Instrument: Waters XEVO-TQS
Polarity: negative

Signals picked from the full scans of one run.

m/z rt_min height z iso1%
381.231 14.23 1.7e6 - -
298.394 14.27 2.4e6 - -
340.517 14.27 2.2e6 - -
225.925 14.27 2.1e6 - -
266.961 14.27 1.8e6 - -
364.843 14.32 2.1e6 - -
221.892 14.32 1.9e6 - -
326.561 14.36 3.0e6 - -
365.099 14.36 2.8e6 - -
280.917 14.36 1.9e6 - -
179.575 14.36 1.7e6 - -
223.365 14.41 3.1e6 - -
421.111 14.41 2.3e6 - -
167.795 14.41 1.8e6 - -
269.330 14.41 1.7e6 - -
241.034 14.45 2.2e6 - -
281.430 14.49 1.7e6 - -
221.828 14.54 3.2e6 - -
174.645 14.54 2.9e6 - -
449.597 14.54 2.1e6 - -
221.444 14.58 2.1e6 - -
127.909 14.58 2.1e6 - -
479.427 14.62 2.7e6 - -
327.010 14.67 2.6e6 - -
174.709 14.67 2.2e6 - -
172.916 14.71 1.9e6 - -
